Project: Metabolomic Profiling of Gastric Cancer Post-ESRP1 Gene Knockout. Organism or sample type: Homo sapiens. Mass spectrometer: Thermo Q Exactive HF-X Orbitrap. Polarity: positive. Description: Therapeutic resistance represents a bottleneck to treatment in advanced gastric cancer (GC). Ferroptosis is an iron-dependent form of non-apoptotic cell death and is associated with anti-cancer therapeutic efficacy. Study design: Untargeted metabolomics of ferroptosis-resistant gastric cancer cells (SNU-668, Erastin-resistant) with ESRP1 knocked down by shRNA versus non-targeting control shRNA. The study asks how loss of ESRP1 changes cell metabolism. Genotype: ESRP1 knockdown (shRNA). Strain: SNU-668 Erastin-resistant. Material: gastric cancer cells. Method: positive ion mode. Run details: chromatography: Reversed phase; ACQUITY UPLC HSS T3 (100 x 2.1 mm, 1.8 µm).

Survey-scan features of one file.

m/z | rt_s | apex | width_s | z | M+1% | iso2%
125.0961 | 169 | 9.1e5 | 16 | - | - | -
97.9917 | 169 | 8.9e5 | 121 | - | - | -
393.9695 | 169 | 2.2e6 | 4 | - | - | -
412.2040 | 169 | 1.1e6 | 4 | - | - | -
332.1809 | 169 | 1.1e6 | 4 | - | - | -
106.0043 | 169 | 8.5e5 | 10 | - | - | -
132.1019 | 170 | 1.1e7 | 10 | - | - | -
249.1569 | 170 | 4.0e6 | 12 | - | - | -
524.9570 | 170 | 2.6e6 | 3 | 3 | 52 | -
368.1442 | 170 | 1.1e6 | 3 | - | - | -
549.2703 | 170 | 1.0e6 | 5 | - | - | -
167.0894 | 170 | 1.0e6 | 15 | - | - | -
101.0600 | 170 | 1.0e6 | 46 | - | - | -
215.1638 | 170 | 9.6e5 | 31 | - | - | -
258.6603 | 170 | 8.3e5 | 3 | - | - | -
445.1188 | 170 | 8.2e5 | 9 | - | - | -
265.1306 | 170 | 7.7e5 | 7 | - | - | -
447.9877 | 171 | 1.8e6 | 5 | - | - | -
209.1645 | 171 | 1.8e6 | 10 | - | - | -
135.0803 | 171 | 9.0e5 | 10 | - | - | -
355.1697 | 171 | 8.8e5 | 7 | - | - | -
290.1706 | 171 | 7.9e5 | 3 | - | - | -
110.0089 | 171 | 1.3e7 | 19 | - | - | -
199.9977 | 171 | 1.6e6 | 4 | - | - | -
596.9816 | 171 | 1.6e6 | 6 | 3 | 132 | -
283.1745 | 171 | 1.0e6 | 4 | - | - | -
120.0809 | 172 | 9.0e6 | 17 | 1 | 9 | -
180.1017 | 172 | 8.0e6 | 3 | 1 | 13 | -
480.7762 | 172 | 1.8e6 | 2 | - | - | -
79.0184 | 172 | 1.1e6 | 10 | - | - | -
272.2327 | 172 | 9.7e5 | 10 | - | - | -
390.1860 | 172 | 2.3e6 | 4 | - | - | -
448.2385 | 172 | 1.7e6 | 4 | - | - | -
630.8238 | 172 | 1.5e6 | 2 | - | - | -
158.0963 | 172 | 1.4e6 | 4 | - | - | -
154.0357 | 172 | 1.2e6 | 3 | - | - | -
437.2599 | 172 | 9.2e5 | 3 | - | - | -
114.0867 | 172 | 8.6e5 | 6 | - | - | -
231.1699 | 173 | 3.7e6 | 4 | - | - | -
251.1637 | 173 | 1.2e6 | 76 | - | - | -
246.1695 | 173 | 1.2e7 | 7 | 1 | 15 | -
350.6875 | 173 | 1.7e6 | 3 | - | - | -
413.2076 | 173 | 1.5e6 | 4 | 2 | 65 | -
473.2649 | 173 | 1.5e6 | 4 | - | - | -
395.4066 | 174 | 2.5e6 | 8 | - | - | -
448.4891 | 174 | 9.0e5 | 6 | - | - | -
132.1018 | 174 | 1.1e7 | 4 | - | - | -
114.0735 | 174 | 8.9e6 | 5 | - | - | -
343.1967 | 174 | 8.9e5 | 5 | - | - | -
102.0916 | 175 | 9.8e6 | 6 | - | - | -
494.2575 | 175 | 7.1e6 | 11 | - | - | -
494.0068 | 175 | 6.6e6 | 11 | 2 | 59 | -
74.0327 | 175 | 1.4e6 | 11 | - | - | -
607.2897 | 175 | 1.3e6 | 3 | 3 | 87 | -
269.0949 | 175 | 9.1e5 | 4 | - | - | -
499.4986 | 175 | 7.7e5 | 8 | - | - | -
115.0948 | 175 | 9.0e6 | 5 | - | - | -
529.7892 | 175 | 3.6e6 | 3 | 2 | 68 | -
403.2177 | 175 | 1.2e6 | 3 | - | - | -
362.1915 | 175 | 1.0e6 | 7 | - | - | -
458.2362 | 175 | 9.7e5 | 5 | 3 | 108 | -
395.6072 | 176 | 2.6e6 | 10 | - | - | -
494.7588 | 176 | 2.0e6 | 10 | - | - | -
658.6747 | 176 | 1.9e6 | 10 | 3 | 89 | -
202.0527 | 176 | 1.5e6 | 6 | - | - | -
248.0946 | 176 | 1.1e6 | 4 | - | - | -
355.0690 | 176 | 7.7e5 | 8 | - | - | -
100.0246 | 176 | 8.2e6 | 5 | - | - | -
88.0761 | 176 | 7.3e6 | 7 | - | - | -
86.0969 | 176 | 4.1e6 | 27 | - | - | -
395.8077 | 176 | 1.5e6 | 9 | - | - | -
110.0089 | 176 | 1.3e7 | 4 | - | - | -
123.0404 | 176 | 8.0e6 | 6 | - | - | -
396.0080 | 176 | 8.2e5 | 9 | - | - | -
500.0003 | 176 | 8.0e5 | 12 | - | - | -
83.5363 | 177 | 6.7e6 | 21 | - | - | -
73.0473 | 177 | 2.9e6 | 63 | - | - | -
114.0687 | 177 | 1.2e6 | 8 | - | - | -
83.0860 | 177 | 4.9e6 | 33 | - | - | -
114.0869 | 177 | 1.2e6 | 8 | - | - | -
658.3405 | 178 | 1.9e6 | 10 | - | - | -
265.1540 | 178 | 8.8e5 | 3 | - | - | -
495.0092 | 178 | 7.7e5 | 8 | - | - | -
286.1755 | 178 | 1.4e6 | 6 | - | - | -
114.0867 | 178 | 1.3e6 | 5 | - | - | -
113.0599 | 178 | 1.3e6 | 134 | - | - | -
279.1367 | 178 | 1.0e6 | 3 | - | - | -
114.0735 | 179 | 9.5e6 | 9 | - | - | -
149.0742 | 179 | 1.4e6 | 3 | - | - | -
261.1438 | 179 | 1.2e6 | 4 | - | - | -
301.1186 | 179 | 1.1e6 | 3 | - | - | -
200.0982 | 179 | 9.4e5 | 8 | - | - | -
102.0916 | 179 | 1.0e7 | 3 | - | - | -
90.5263 | 179 | 3.9e6 | 134 | - | - | -
91.0577 | 179 | 3.6e6 | 24 | - | - | -
81.0704 | 179 | 3.2e6 | 34 | - | - | -
344.1808 | 179 | 2.3e6 | 3 | - | - | -
85.1016 | 179 | 1.9e6 | 38 | - | - | -
98.9845 | 179 | 1.1e6 | 100 | - | - | -
669.3374 | 179 | 8.4e5 | 4 | - | - | -
136.0731 | 180 | 4.9e6 | 15 | - | - | -
159.9690 | 180 | 8.0e5 | 52 | - | - | -
462.2336 | 181 | 1.8e6 | 5 | - | - | -
640.3649 | 181 | 9.4e5 | 9 | - | - | -
115.0886 | 181 | 8.5e5 | 16 | - | - | -
200.0354 | 181 | 8.3e5 | 3 | - | - | -
326.2067 | 181 | 8.2e5 | 8 | - | - | -
433.2280 | 181 | 7.9e5 | 3 | - | - | -
615.6415 | 181 | 8.7e5 | 4 | 3 | 73 | -
480.1896 | 181 | 8.2e5 | 4 | 2 | 60 | -
79.0547 | 181 | 7.9e5 | 24 | - | - | -
321.5989 | 181 | 7.7e5 | 3 | - | - | -
88.0761 | 182 | 6.2e6 | 4 | - | - | -
461.9825 | 182 | 1.8e6 | 4 | 2 | 48 | -
159.1490 | 182 | 1.3e6 | 11 | - | - | -
204.0686 | 182 | 1.3e6 | 4 | - | - | -
344.2271 | 182 | 1.1e6 | 4 | - | - | -
506.2381 | 182 | 9.9e5 | 4 | 3 | 61 | -
336.2272 | 182 | 8.5e5 | 4 | - | - | -
83.0860 | 183 | 4.7e6 | 5 | - | - | -
82.0142 | 183 | 6.5e6 | 28 | - | - | -
114.0875 | 183 | 1.4e6 | 5 | - | - | -
73.5323 | 184 | 9.9e6 | 19 | - | - | -
100.0246 | 184 | 8.3e6 | 8 | - | - | -
682.3291 | 184 | 1.1e6 | 3 | 2 | 67 | -
127.1118 | 184 | 1.4e6 | 128 | - | - | -
103.1120 | 185 | 8.5e6 | 15 | - | - | -
84.0963 | 185 | 1.3e6 | 2 | - | - | -
356.2534 | 185 | 8.6e5 | 12 | - | - | -
124.0412 | 185 | 1.3e6 | 16 | - | - | -
580.3133 | 185 | 1.0e6 | 2 | - | - | -
102.0916 | 186 | 9.9e6 | 7 | - | - | -
133.1049 | 186 | 1.1e6 | 79 | - | - | -
115.0948 | 186 | 9.5e6 | 9 | - | - | -
358.1964 | 186 | 1.7e6 | 4 | 1 | 27 | -
94.0654 | 186 | 1.2e6 | 27 | - | - | -
262.1180 | 186 | 9.4e5 | 4 | - | - | -
245.1854 | 187 | 1.2e6 | 3 | - | - | -
82.0143 | 187 | 6.5e6 | 4 | - | - | -
110.0089 | 188 | 1.3e7 | 2 | - | - | -
100.0247 | 188 | 8.6e6 | 4 | - | - | -
88.0761 | 188 | 6.5e6 | 7 | - | - | -
95.0442 | 188 | 4.7e6 | 25 | - | - | -
182.0810 | 188 | 2.0e6 | 71 | - | - | -
172.0966 | 188 | 1.8e6 | 4 | - | - | -
74.0327 | 188 | 1.6e6 | 5 | - | - | -
73.5324 | 189 | 9.7e6 | 3 | - | - | -
103.5608 | 189 | 5.5e6 | 11 | - | - | -
83.5364 | 189 | 6.5e6 | 5 | - | - | -
385.1635 | 190 | 1.2e6 | 3 | 2 | 49 | -
353.2049 | 191 | 2.8e6 | 4 | 2 | 40 | -
563.6082 | 191 | 1.0e6 | 4 | 3 | 97 | -
139.0303 | 191 | 9.5e5 | 2 | - | - | -
110.0089 | 192 | 1.4e7 | 4 | - | - | -
88.0761 | 192 | 6.3e6 | 3 | - | - | -
156.0572 | 192 | 2.1e6 | 3 | - | - | -
190.0895 | 192 | 1.6e6 | 4 | - | - | -
138.0491 | 192 | 1.1e6 | 37 | - | - | -
120.0237 | 192 | 1.1e6 | 28 | - | - | -
73.5323 | 192 | 1.1e7 | 5 | - | - | -
114.0736 | 192 | 9.4e6 | 7 | - | - | -
86.0969 | 192 | 4.3e6 | 36 | - | - | -
251.6648 | 192 | 1.4e6 | 4 | 2 | 34 | -
114.0883 | 192 | 1.3e6 | 5 | - | - | -
158.0544 | 192 | 7.8e5 | 3 | - | - | -
388.2533 | 192 | 1.4e6 | 3 | - | - | -
132.1019 | 193 | 1.3e7 | 33 | - | - | -
84.0951 | 193 | 1.9e6 | 7 | - | - | -
265.1541 | 193 | 1.1e6 | 3 | - | - | -
70.0132 | 193 | 9.3e5 | 32 | - | - | -
354.2379 | 194 | 1.6e6 | 8 | 1 | 24 | -
549.2786 | 194 | 9.0e5 | 2 | 2 | 44 | -
320.1234 | 194 | 4.4e6 | 4 | 1 | 18 | -
81.0704 | 194 | 2.7e6 | 4 | 1 | 11 | -
84.0670 | 194 | 1.8e6 | 5 | - | - | -
103.1120 | 195 | 7.8e6 | 10 | - | - | -
252.1750 | 195 | 1.1e6 | 2 | - | - | -
486.2546 | 196 | 1.1e6 | 4 | - | - | -
102.0917 | 196 | 1.0e7 | 4 | - | - | -
114.0736 | 196 | 8.9e6 | 8 | - | - | -
88.0761 | 198 | 6.7e6 | 8 | - | - | -
110.0089 | 198 | 1.4e7 | 5 | - | - | -
532.2603 | 198 | 5.7e6 | 3 | 1 | 27 | -
277.6184 | 198 | 1.5e6 | 3 | - | - | -
94.0655 | 198 | 1.0e6 | 9 | - | - | -
346.1966 | 198 | 8.4e5 | 2 | - | - | -
504.2966 | 198 | 8.1e5 | 5 | - | - | -
102.1280 | 199 | 1.1e7 | 31 | - | - | -
446.2600 | 199 | 1.4e6 | 3 | - | - | -
289.1616 | 199 | 8.5e5 | 6 | - | - | -
102.0919 | 199 | 8.7e6 | 2 | - | - | -
275.1418 | 200 | 1.1e7 | 4 | 1 | 13 | 5
81.0704 | 200 | 2.9e6 | 19 | - | - | -
118.0350 | 200 | 1.1e6 | 6 | - | - | -
503.9620 | 200 | 9.1e5 | 5 | - | - | -
73.5323 | 201 | 1.1e7 | 6 | - | - | -
91.0578 | 201 | 3.3e6 | 14 | - | - | -
360.2118 | 201 | 1.4e6 | 3 | - | - | -
83.0151 | 201 | 1.2e6 | 39 | - | - | -
82.0143 | 201 | 7.1e6 | 13 | - | - | -
95.0442 | 202 | 6.3e6 | 5 | - | - | -
100.0247 | 202 | 9.3e6 | 9 | - | - | -
83.5364 | 202 | 7.0e6 | 3 | - | - | -
432.2794 | 202 | 1.2e6 | 3 | - | - | -
373.2129 | 202 | 1.0e6 | 3 | - | - | -
256.4673 | 202 | 9.6e5 | 3 | - | - | -
88.0761 | 203 | 6.7e6 | 4 | - | - | -
396.7208 | 203 | 1.3e6 | 4 | 2 | 45 | -
190.0895 | 203 | 8.7e5 | 5 | - | - | -
114.0735 | 204 | 8.9e6 | 4 | - | - | -
103.1120 | 204 | 8.5e6 | 3 | - | - | -
245.1855 | 204 | 2.8e6 | 3 | 1 | 12 | -
94.0655 | 204 | 1.2e6 | 13 | - | - | -
84.0950 | 206 | 1.9e6 | 5 | - | - | -
102.0917 | 207 | 1.1e7 | 2 | - | - | -
114.0736 | 207 | 9.3e6 | 5 | 1 | 6 | -
103.1120 | 207 | 7.9e6 | 1 | - | - | -
95.0442 | 207 | 6.2e6 | 7 | - | - | -
262.0556 | 207 | 1.1e6 | 4 | - | - | -
216.0629 | 207 | 9.7e5 | 5 | - | - | -
114.0735 | 207 | 8.3e6 | 1 | 1 | 6 | -
194.0810 | 207 | 8.0e6 | 4 | 1 | 14 | -
88.1125 | 207 | 4.4e6 | 41 | - | - | -
84.0671 | 207 | 1.8e6 | 3 | - | - | -
103.1121 | 208 | 7.9e6 | 4 | - | - | -
83.0860 | 208 | 5.1e6 | 19 | - | - | -
95.0494 | 208 | 9.7e5 | 7 | - | - | -
73.5323 | 208 | 1.2e7 | 8 | - | - | -
91.0577 | 208 | 3.1e6 | 35 | - | - | -
396.1760 | 208 | 1.2e6 | 3 | - | - | -
104.0611 | 209 | 1.0e6 | 8 | - | - | -
82.0143 | 210 | 7.6e6 | 8 | - | - | -
74.0327 | 210 | 1.8e6 | 6 | - | - | -
219.1125 | 210 | 1.1e6 | 3 | - | - | -
346.1966 | 211 | 2.9e6 | 4 | 1 | 16 | -
202.0861 | 211 | 9.9e5 | 3 | - | - | -
187.1076 | 211 | 9.4e5 | 4 | - | - | -
102.0917 | 211 | 9.7e6 | 8 | - | - | -
322.2482 | 211 | 7.7e6 | 7 | 1 | 22 | -
385.3164 | 211 | 7.5e6 | 6 | 1 | 23 | -
88.1125 | 211 | 4.9e6 | 8 | - | - | -
357.2853 | 211 | 1.2e6 | 6 | - | - | -
476.3055 | 211 | 1.0e6 | 3 | - | - | -
83.0860 | 212 | 5.2e6 | 19 | - | - | -
398.2047 | 212 | 3.1e6 | 4 | 1 | 29 | 38
378.2145 | 212 | 2.2e6 | 7 | 1 | 26 | -
202.1313 | 212 | 2.0e6 | 4 | 2 | 30 | -
85.1016 | 212 | 1.9e6 | 15 | - | - | -
425.2237 | 212 | 1.8e6 | 4 | 1 | 29 | -
113.9639 | 212 | 1.3e6 | 9 | - | - | -
458.2418 | 212 | 1.1e6 | 3 | - | - | -
408.2334 | 212 | 1.5e6 | 5 | - | - | -
209.1646 | 212 | 1.2e6 | 8 | - | - | -
100.0247 | 213 | 9.6e6 | 8 | - | - | -
83.5364 | 213 | 8.4e6 | 9 | - | - | -
95.0442 | 214 | 6.4e6 | 5 | - | - | -
103.1120 | 214 | 7.9e6 | 5 | - | - | -
322.1753 | 214 | 9.4e5 | 3 | - | - | -
214.0626 | 215 | 4.0e6 | 4 | 1 | 14 | 35
100.0247 | 215 | 9.3e6 | 2 | 1 | 3 | -
73.5323 | 215 | 1.3e7 | 2 | - | - | -
82.0143 | 215 | 7.9e6 | 10 | - | - | -
245.1855 | 215 | 1.5e6 | 3 | - | - | -
114.0736 | 216 | 8.9e6 | 12 | 1 | 5 | -
95.0442 | 216 | 6.5e6 | 2 | - | - | -
73.5323 | 216 | 1.4e7 | 3 | - | - | -
83.5364 | 216 | 8.1e6 | 2 | - | - | -
102.1280 | 217 | 1.4e7 | 19 | - | - | -
335.1052 | 217 | 1.0e7 | 4 | 1 | 20 | 4
88.1125 | 217 | 5.0e6 | 2 | - | - | -
102.0917 | 218 | 1.1e7 | 3 | - | - | -
103.1120 | 218 | 8.0e6 | 4 | - | - | -
639.8556 | 218 | 1.3e6 | 2 | 2 | 64 | -
132.1019 | 218 | 9.1e6 | 2 | - | - | -
85.1016 | 220 | 2.1e6 | 16 | - | - | -
119.0856 | 220 | 1.7e6 | 76 | - | - | -
95.0442 | 220 | 7.2e6 | 4 | - | - | -
88.0761 | 220 | 6.6e6 | 4 | - | - | -
73.5323 | 221 | 1.4e7 | 4 | - | - | -
83.5364 | 221 | 8.1e6 | 6 | - | - | -
74.0327 | 221 | 1.9e6 | 8 | - | - | -
81.0704 | 221 | 2.8e6 | 6 | - | - | -
102.0917 | 222 | 1.1e7 | 6 | - | - | -
100.0247 | 222 | 1.0e7 | 7 | 1 | 3 | -
103.1120 | 222 | 8.0e6 | 6 | - | - | -
243.1336 | 222 | 7.8e5 | 3 | - | - | -
95.0442 | 222 | 7.5e6 | 2 | - | - | -
88.0761 | 223 | 6.5e6 | 2 | - | - | -
437.8634 | 223 | 1.6e6 | 7 | 3 | 67 | -
74.0331 | 223 | 1.6e6 | 5 | - | - | -
464.2510 | 224 | 1.3e6 | 3 | 2 | 61 | -
82.0143 | 224 | 8.5e6 | 9 | - | - | -
170.0628 | 224 | 1.1e6 | 3 | - | - | -
783.3764 | 224 | 1.0e6 | 6 | 2 | 89 | -
83.5364 | 225 | 8.3e6 | 3 | - | - | -
777.8842 | 225 | 8.0e6 | 6 | 2 | 47 | -
626.9013 | 225 | 8.8e5 | 7 | - | - | -
88.0761 | 225 | 7.0e6 | 4 | - | - | -
88.1125 | 225 | 6.0e6 | 10 | - | - | -
777.6335 | 225 | 4.4e6 | 7 | 2 | 142 | -
783.1256 | 225 | 9.1e5 | 3 | - | - | -
1037.1775 | 225 | 8.5e5 | 4 | - | - | -
114.0735 | 226 | 9.3e6 | 10 | - | - | -
417.2329 | 226 | 8.4e5 | 3 | - | - | -
783.6269 | 226 | 1.4e6 | 5 | - | - | -
467.3219 | 226 | 1.3e6 | 4 | 1 | 35 | -
102.0916 | 227 | 1.2e7 | 4 | - | - | -
74.0328 | 227 | 2.2e6 | 5 | - | - | -
1036.8426 | 227 | 7.9e5 | 7 | - | - | -
564.3573 | 228 | 8.9e5 | 4 | - | - | -
102.0916 | 229 | 1.1e7 | 3 | - | - | -
88.0761 | 230 | 7.3e6 | 3 | - | - | -
593.7051 | 230 | 1.7e6 | 8 | - | - | -
94.0654 | 230 | 1.0e6 | 6 | - | - | -
118.0864 | 231 | 2.7e6 | 147 | - | - | -
102.0917 | 231 | 1.0e7 | 4 | - | - | -
758.9724 | 231 | 2.1e6 | 10 | - | - | -
948.9639 | 231 | 1.0e6 | 7 | - | - | -
104.1153 | 231 | 8.0e5 | 21 | - | - | -
100.0247 | 232 | 1.1e7 | 11 | - | - | -
82.0143 | 232 | 8.7e6 | 3 | - | - | -
759.1714 | 232 | 1.8e6 | 5 | - | - | -
495.0886 | 232 | 8.3e5 | 5 | - | - | -
95.0442 | 233 | 7.8e6 | 5 | - | - | -
88.0761 | 233 | 6.6e6 | 3 | - | - | -
105.0035 | 233 | 3.7e6 | 15 | - | - | -
141.0063 | 233 | 2.9e6 | 38 | - | - | -
948.4641 | 233 | 1.8e6 | 12 | - | - | -
948.7138 | 233 | 1.3e6 | 12 | - | - | -
129.1274 | 233 | 1.1e6 | 130 | - | - | -
758.5717 | 233 | 9.1e5 | 3 | - | - | -
114.0735 | 233 | 8.7e6 | 5 | - | - | -
758.7719 | 233 | 2.1e6 | 9 | - | - | -
594.1060 | 233 | 2.1e6 | 6 | - | - | -
742.3806 | 233 | 1.2e6 | 8 | - | - | -
695.0385 | 234 | 8.4e5 | 4 | 3 | 121 | -
759.5719 | 234 | 8.3e5 | 7 | - | - | -
95.0493 | 234 | 1.1e6 | 13 | - | - | -
742.1299 | 234 | 1.1e6 | 8 | - | - | -
759.3726 | 235 | 1.5e6 | 3 | - | - | -
132.1019 | 235 | 9.7e6 | 11 | - | - | -
763.3653 | 235 | 8.7e5 | 7 | - | - | -
88.1125 | 236 | 5.7e6 | 10 | - | - | -
82.0143 | 236 | 8.7e6 | 8 | - | - | -
114.0735 | 237 | 8.3e6 | 4 | - | - | -
102.0222 | 237 | 1.9e6 | 76 | - | - | -
948.2146 | 237 | 1.4e6 | 9 | - | - | -
198.1274 | 237 | 1.3e6 | 6 | - | - | -
374.2277 | 237 | 1.1e6 | 3 | - | - | -
571.0968 | 237 | 8.1e5 | 7 | - | - | -
103.1120 | 237 | 8.4e6 | 19 | - | - | -
86.0969 | 237 | 3.4e6 | 11 | - | - | -
281.1952 | 237 | 1.5e6 | 10 | - | - | -
637.8140 | 237 | 1.1e6 | 3 | - | - | -
495.2555 | 237 | 8.1e5 | 13 | - | - | -
102.0916 | 238 | 1.2e7 | 6 | - | - | -
74.0326 | 238 | 2.5e6 | 2 | - | - | -
95.0442 | 238 | 8.6e6 | 8 | - | - | -
81.0704 | 238 | 3.3e6 | 15 | - | - | -
303.1770 | 238 | 1.1e6 | 13 | - | - | -
88.0761 | 239 | 6.6e6 | 3 | - | - | -
84.0951 | 239 | 2.0e6 | 3 | - | - | -
172.1330 | 240 | 1.8e6 | 11 | - | - | -
741.8795 | 240 | 1.1e6 | 3 | - | - | -
100.0247 | 240 | 1.0e7 | 9 | - | - | -
735.9625 | 241 | 8.2e5 | 6 | - | - | -
302.2067 | 242 | 9.7e5 | 3 | - | - | -
86.0969 | 242 | 3.3e6 | 62 | - | - | -
594.5065 | 242 | 8.8e5 | 3 | - | - | -
170.1173 | 242 | 8.7e5 | 3 | - | - | -
114.0735 | 243 | 7.5e6 | 4 | - | - | -
88.0761 | 244 | 7.4e6 | 9 | - | - | -
95.0494 | 244 | 1.1e6 | 23 | - | - | -
74.0328 | 245 | 2.9e6 | 8 | - | - | -
170.0628 | 245 | 1.1e6 | 6 | - | - | -
100.0247 | 245 | 1.1e7 | 3 | - | - | -
289.1573 | 245 | 2.5e6 | 3 | - | - | -
593.9054 | 245 | 2.5e6 | 7 | - | - | -
495.0885 | 245 | 7.7e5 | 9 | - | - | -
130.0168 | 246 | 5.3e6 | 91 | - | - | -
91.0577 | 246 | 2.5e6 | 16 | - | - | -
279.1697 | 246 | 1.9e6 | 4 | - | - | -
113.9639 | 246 | 1.4e6 | 58 | - | - | -
475.3245 | 246 | 1.3e7 | 4 | 1 | 24 | 4
114.0735 | 246 | 8.9e6 | 6 | 1 | 6 | -
511.2884 | 246 | 3.1e6 | 3 | 1 | 33 | 44
435.3319 | 246 | 2.5e6 | 4 | 1 | 22 | -
594.3068 | 246 | 1.5e6 | 7 | - | - | -
132.1019 | 246 | 9.5e6 | 13 | - | - | -
238.1596 | 246 | 5.7e6 | 4 | 2 | 38 | -
498.4002 | 246 | 3.3e6 | 5 | 1 | 30 | -
81.0703 | 246 | 3.2e6 | 11 | - | - | -
491.2985 | 246 | 1.8e6 | 4 | 1 | 26 | -
538.3071 | 246 | 1.2e6 | 3 | 1 | 51 | -
103.1120 | 247 | 8.3e6 | 11 | - | - | -
82.0142 | 247 | 1.0e7 | 11 | - | - | -
74.0606 | 247 | 2.6e6 | 55 | - | - | -
470.3690 | 247 | 1.7e6 | 5 | - | - | -
100.0246 | 248 | 1.1e7 | 7 | - | - | -
186.1122 | 248 | 1.4e6 | 4 | - | - | -
